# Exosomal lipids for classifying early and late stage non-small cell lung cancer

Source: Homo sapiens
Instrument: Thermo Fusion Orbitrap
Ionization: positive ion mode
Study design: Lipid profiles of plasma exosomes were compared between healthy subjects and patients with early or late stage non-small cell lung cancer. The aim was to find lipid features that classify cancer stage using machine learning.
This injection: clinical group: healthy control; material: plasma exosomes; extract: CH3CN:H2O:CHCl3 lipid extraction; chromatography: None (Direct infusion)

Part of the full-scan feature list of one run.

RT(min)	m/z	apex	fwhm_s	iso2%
1.59	697.658	1.8e5	16	-
1.59	284.295	1.0e5	32	-
1.59	354.337	9.7e4	48	-
1.59	312.326	8.6e4	81	-
1.59	1000.788	8.5e4	65	-
1.59	411.431	8.1e4	65	-
1.59	356.372	7.8e4	54	-
1.59	474.940	5.9e4	43	-
1.59	736.857	5.2e4	32	-
1.59	812.616	4.9e4	54	-
1.59	848.770	4.9e4	59	-
1.59	801.552	4.4e4	65	-
1.59	673.581	4.3e4	38	-
1.59	600.882	4.0e4	43	-
1.68	368.352	5.0e4	22	-
1.68	515.891	4.0e4	43	-
1.68	381.298	3.2e4	38	-
1.77	695.574	6.4e4	65	-
1.77	626.844	4.6e4	65	-
1.77	687.442	3.8e4	48	-
1.86	300.202	1.8e6	59	-
1.86	344.228	1.4e6	86	-
1.86	239.149	8.8e5	86	-
1.86	256.175	6.2e5	86	-
1.86	195.123	5.2e5	86	-
1.86	283.175	4.4e5	86	-
1.86	254.173	7.4e4	65	-
1.86	430.265	6.6e4	48	-
1.86	217.084	6.5e4	59	-
1.86	342.212	6.3e4	81	-
1.86	328.357	5.2e4	65	-
1.86	223.096	5.0e4	59	-
1.95	316.321	7.5e5	86	-
1.95	289.293	4.0e5	92	-
1.95	520.421	4.9e4	38	-
1.95	448.350	4.4e4	59	-
1.95	590.392	4.2e4	59	-
1.95	490.869	4.1e4	59	-
1.95	300.217	3.6e4	32	-
2.04	750.559	2.6e5	59	-
2.04	668.625	1.5e5	81	-
2.04	808.585	1.0e5	48	-
2.04	472.902	5.3e4	59	-
2.13	764.574	4.2e5	59	12
2.13	778.590	1.5e5	59	-
2.13	785.588	1.1e5	81	-
2.13	242.925	9.3e4	38	-
2.13	760.822	6.3e4	59	-
2.13	378.900	5.8e4	27	-
2.13	1215.747	4.7e4	81	-
2.22	244.263	1.8e6	59	-
2.22	327.201	5.3e5	59	-
2.22	304.285	2.0e5	59	-
2.22	692.480	1.6e5	38	-
2.22	267.195	1.4e5	43	-
2.22	267.159	1.1e5	43	-
2.22	237.185	1.1e5	43	-
2.22	300.290	8.7e4	92	-
2.22	321.146	8.2e4	32	-
2.22	247.169	7.6e4	48	-
2.22	386.238	7.3e4	70	-
2.22	197.117	6.7e4	54	-
2.22	258.170	6.6e4	70	-
2.22	297.206	6.1e4	32	-
2.22	518.317	6.1e4	65	-
2.22	284.178	4.9e4	75	-
2.22	828.809	4.8e4	48	-
2.22	850.728	4.7e4	32	-
2.22	242.211	4.1e4	97	-
2.31	219.174	8.6e6	43	1
2.31	193.122	3.2e6	38	-
2.31	195.102	2.8e6	48	-
2.31	221.154	1.6e6	38	-
2.31	432.280	1.5e6	43	-
2.31	279.232	1.4e6	43	-
2.31	388.254	1.4e6	59	-
2.31	476.307	1.2e6	43	-
2.31	529.462	8.4e5	38	6
2.31	520.333	7.5e5	43	-
2.31	272.295	6.2e5	65	-
2.31	209.117	5.3e5	38	-
2.31	249.185	5.1e5	38	-
2.31	564.359	5.0e5	43	-
2.31	255.159	4.8e5	22	-
2.31	349.178	4.5e5	27	-
2.31	179.107	3.2e5	22	-
2.31	283.190	2.9e5	22	-
2.31	217.159	2.9e5	38	-
2.31	371.228	2.9e5	54	-
2.31	223.133	2.8e5	32	-
2.31	277.216	2.8e5	22	-
2.31	516.302	2.7e5	43	-
2.31	251.201	2.6e5	48	-
2.31	560.328	2.4e5	43	-
2.31	239.128	2.3e5	38	-
2.31	472.275	2.2e5	38	-
2.31	694.496	2.2e5	27	-
2.31	608.385	2.2e5	43	-
2.31	225.112	2.2e5	32	-
2.31	291.136	2.1e5	38	-
